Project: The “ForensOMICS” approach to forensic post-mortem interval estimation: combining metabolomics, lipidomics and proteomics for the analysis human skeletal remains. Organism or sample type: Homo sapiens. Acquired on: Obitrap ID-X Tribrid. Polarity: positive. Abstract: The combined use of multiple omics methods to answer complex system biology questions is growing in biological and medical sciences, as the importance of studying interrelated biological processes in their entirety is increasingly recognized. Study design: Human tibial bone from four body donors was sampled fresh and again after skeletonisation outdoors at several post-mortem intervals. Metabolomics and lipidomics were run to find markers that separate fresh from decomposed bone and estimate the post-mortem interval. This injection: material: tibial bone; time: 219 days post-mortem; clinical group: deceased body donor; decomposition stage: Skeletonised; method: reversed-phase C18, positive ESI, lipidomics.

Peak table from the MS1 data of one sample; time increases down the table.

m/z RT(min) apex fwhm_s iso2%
782.722 11.88 1.3e6 5 18
810.753 11.88 1.1e6 5 19
820.737 11.93 5.3e6 7 -
794.722 11.93 3.1e6 7 30
849.771 11.93 2.0e6 7 -
768.706 11.93 1.0e6 6 -
848.766 11.96 3.6e6 8 -
846.752 11.97 5.7e6 7 -
874.781 11.97 3.7e6 9 17
877.723 12.04 8.5e5 7 25
898.784 12.05 7.7e6 6 -
872.768 12.05 7.0e6 7 -
900.797 12.05 5.1e6 7 19
926.814 12.05 3.9e6 6 25
808.737 12.09 3.0e6 5 28
836.766 12.09 1.8e6 11 17
782.722 12.09 9.3e5 5 -
834.753 12.19 2.6e6 10 -
862.782 12.19 1.7e6 13 -
860.768 12.20 1.8e6 9 -
888.798 12.20 1.0e6 9 -
804.664 12.26 1.5e6 4 18
898.784 12.30 1.4e6 6 -
924.799 12.33 1.1e6 6 -
875.747 12.34 1.4e7 4 22
429.373 12.34 1.1e6 4 -
897.728 12.34 1.1e6 4 20
920.802 12.34 9.7e5 4 21
848.768 12.41 2.0e7 7 -
822.753 12.41 1.0e7 6 25
796.738 12.42 3.3e6 5 14
853.723 12.42 1.8e6 7 17
827.708 12.42 1.1e6 5 20
849.772 12.43 1.2e7 7 -
889.726 12.43 8.6e5 5 23
906.758 12.44 1.0e6 7 -
874.784 12.45 2.8e7 7 -
900.799 12.45 1.7e7 7 -
902.813 12.45 1.3e7 7 19
879.739 12.45 2.2e6 7 -
901.803 12.48 1.0e7 7 -
928.830 12.48 5.9e6 7 25
905.755 12.48 1.3e6 7 -
1055.898 12.52 2.8e6 5 35
1100.956 12.52 1.1e6 5 32
810.753 12.56 1.7e6 11 15
892.824 12.56 9.3e5 9 -
836.768 12.57 4.3e6 11 28
864.797 12.57 2.9e6 11 21
604.581 12.61 3.7e6 5 11
822.752 12.61 1.2e6 2 -
862.784 12.64 5.3e6 10 -
890.814 12.67 2.4e6 10 -
916.830 12.67 1.0e6 10 -
888.799 12.68 2.4e6 10 -
875.747 12.74 2.7e7 5 -
920.804 12.74 3.1e6 5 22
878.757 12.74 1.2e6 5 -
897.729 12.76 1.6e6 5 28
877.753 12.79 5.1e6 5 -
429.373 12.79 1.5e6 5 -
883.762 12.89 8.8e5 7 -
876.800 12.92 7.3e7 6 28
902.815 12.92 3.7e7 6 -
850.784 12.92 2.9e7 5 24
904.828 12.92 2.7e7 6 18
930.846 12.92 1.0e7 7 24
824.769 12.92 7.2e6 5 15
881.755 12.92 4.8e6 6 -
907.770 12.92 2.4e6 8 22
855.740 12.92 1.8e6 6 20
929.831 12.92 9.3e5 7 -
928.830 12.92 9.0e5 8 -
864.800 13.04 4.3e6 11 -
890.815 13.04 4.1e6 12 -
838.784 13.04 1.7e6 6 16
918.846 13.13 1.8e6 12 -
512.415 13.31 5.2e6 2 5
658.509 13.31 5.1e6 2 -
876.798 13.31 5.0e6 2 -
702.535 13.31 4.5e6 2 -
600.467 13.31 4.4e6 2 -
746.561 13.31 3.7e6 2 -
902.814 13.31 3.3e6 2 -
688.519 13.31 2.6e6 2 8
571.460 13.31 2.5e6 2 -
615.486 13.31 2.3e6 2 -
540.446 13.31 2.2e6 2 -
732.546 13.31 1.5e6 2 -
557.444 13.31 1.4e6 2 -
992.743 13.31 1.3e6 2 17
584.436 13.31 1.3e6 2 -
834.613 13.31 1.3e6 2 -
672.488 13.31 1.2e6 2 -
469.392 13.31 1.2e6 2 -
948.717 13.31 1.2e6 2 25
672.525 13.31 1.2e6 2 -
816.639 13.31 1.1e6 2 -
1036.769 13.31 1.1e6 2 23
1168.847 13.31 1.1e6 2 27
776.571 13.31 1.0e6 2 -
1080.795 13.31 9.8e5 2 -
607.094 13.31 9.4e5 2 -
526.394 13.31 9.4e5 2 -
824.767 13.31 9.1e5 2 -
964.712 13.31 8.9e5 2 -
592.753 13.31 8.9e5 2 -
1124.821 13.31 8.6e5 5 -
1008.738 13.31 8.5e5 2 -
822.070 13.31 8.5e5 2 -
660.985 13.31 8.4e5 2 -
932.861 13.35 7.3e6 6 20
909.786 13.35 1.7e6 6 20
930.846 13.35 1.6e6 8 -
904.831 13.36 2.0e7 6 -
878.815 13.36 1.8e7 5 25
883.770 13.37 1.5e6 5 21
1018.877 13.37 1.3e6 5 29
852.799 13.38 4.6e6 6 19
881.830 13.39 1.6e6 6 6
920.861 13.50 8.5e5 12 -
892.831 13.51 2.5e6 7 29
866.815 13.52 1.2e6 10 19
429.373 13.69 3.5e6 6 5
857.736 13.69 1.6e6 5 20
875.747 13.70 4.2e6 6 21
870.862 13.79 1.1e6 8 23
1028.950 13.79 8.3e5 5 -
844.846 13.81 1.3e6 6 -
907.850 13.82 3.7e6 5 -
828.721 13.82 2.1e6 4 19
934.876 13.82 2.0e6 6 -
932.862 13.82 1.5e6 6 -
1029.953 13.82 9.0e5 5 -
906.846 13.84 5.3e6 5 -
880.831 13.84 3.6e6 5 -
908.857 13.84 2.0e6 5 16
935.880 13.84 1.2e6 5 -
875.747 13.87 2.6e6 6 18
429.373 13.87 2.0e6 6 6
876.798 14.04 3.6e6 4 -
898.893 14.20 3.1e6 7 29
924.908 14.20 1.5e6 9 27
872.877 14.23 2.1e6 7 -
908.862 14.32 1.2e6 5 18
812.727 14.61 7.8e6 6 21
926.924 14.61 3.8e6 8 27
952.940 14.61 1.3e6 8 36
900.909 14.65 2.9e6 7 25
